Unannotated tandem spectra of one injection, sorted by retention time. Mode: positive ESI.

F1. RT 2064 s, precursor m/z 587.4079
587.4075:100 205.1226:40 284.0689:22 205.1130:11 472.4907:11 205.0363:9 201.8002:8 205.2086:8 448.6973:8 495.0793:7 169.7937:7 204.9962:6 576.3361:6 169.8783:6

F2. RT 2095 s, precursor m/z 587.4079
587.4080:100 205.1209:34 284.0695:17 201.8077:9 472.4536:7 373.2977:7 418.5047:6 249.8944:6 242.0348:5 205.0936:5 205.1118:5 563.0274:5 335.0364:5 427.2448:5

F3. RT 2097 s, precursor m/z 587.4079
587.4081:100 205.1237:34 284.0695:21 472.4623:9 418.5145:9 537.5573:7 205.1088:7 205.0388:7 201.8081:7 279.1584:7 335.0402:6 259.0657:6 548.1505:5 484.8524:5

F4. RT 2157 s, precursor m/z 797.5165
495.2933:100 797.5171:92 543.2929:34 205.1253:16 524.4750:14 525.4787:11 284.0703:9 551.4924:6 646.2529:6 523.4634:5 205.1159:5 550.4926:5 205.1432:4 715.6302:4

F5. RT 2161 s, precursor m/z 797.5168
495.2930:100 797.5168:88 543.2928:29 205.1289:12 525.4780:11 524.4767:9 284.0699:8 205.1195:6 646.2502:4 550.4893:4 522.4586:4 523.4722:4 551.4969:3 610.3225:3

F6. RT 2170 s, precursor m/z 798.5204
798.5190:100 496.2952:64 495.2917:46 205.1253:38 544.2950:21 284.0692:17 543.2949:16 646.2507:9 556.7521:7 439.7473:7 641.6674:6 744.9639:6 472.4450:6 274.2499:6

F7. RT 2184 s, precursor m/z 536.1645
299.0617:100 503.1067:94 205.1166:28 284.0697:17 281.0505:16 201.8111:11 205.1072:10 373.3154:7 472.4769:7 249.9039:6 205.0322:6 233.2409:6 418.8108:5 329.7361:5

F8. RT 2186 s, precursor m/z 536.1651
299.0616:100 503.1070:86 205.1146:28 284.0695:14 281.0510:14 389.4767:9 205.1051:8 201.8138:7 389.4482:6 527.6428:5 498.8283:4 283.0290:4 237.9076:4 149.8208:4

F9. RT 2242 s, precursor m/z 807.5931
807.5947:100 503.3563:65 521.3671:56 502.3531:53 505.3727:42 523.3829:40 520.3635:36 504.3686:34 522.3776:34 236.1495:9 284.0704:7 646.2982:3 472.4791:3 274.2755:3

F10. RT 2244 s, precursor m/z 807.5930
807.5920:100 503.3547:62 521.3655:53 502.3515:53 520.3621:45 504.3668:44 505.3707:35 522.3762:35 523.3813:29 236.1487:9 284.0688:6 537.5287:3 480.5579:3 646.2758:2

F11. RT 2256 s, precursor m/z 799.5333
497.3079:100 799.5312:89 543.2919:31 284.0695:22 646.3175:11 460.1414:7 545.4550:7 734.5333:7 556.6645:7 760.5499:6 329.7531:6 372.3240:6 454.0333:5 325.1163:5

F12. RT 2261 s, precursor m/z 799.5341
497.3079:100 799.5316:91 543.2913:36 284.0695:15 734.7512:6 646.3394:5 373.3085:4 585.7457:4 332.9979:4 323.8306:4 560.3435:4 335.0464:4 583.1938:4 463.8906:4

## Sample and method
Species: Chlorella sorokiniana
MS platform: LTQ Orbitrap
Study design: Chlorella sorokiniana cultures were extracted with different organic solvents to compare the metabolites recovered. The design compares extraction solvents with two replicate extractions each.
Sample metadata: material: culture; extract: butanol:dichloromethane (1:1)
Title: Thesis - Chapter 3: Extraction Solvent
Accession: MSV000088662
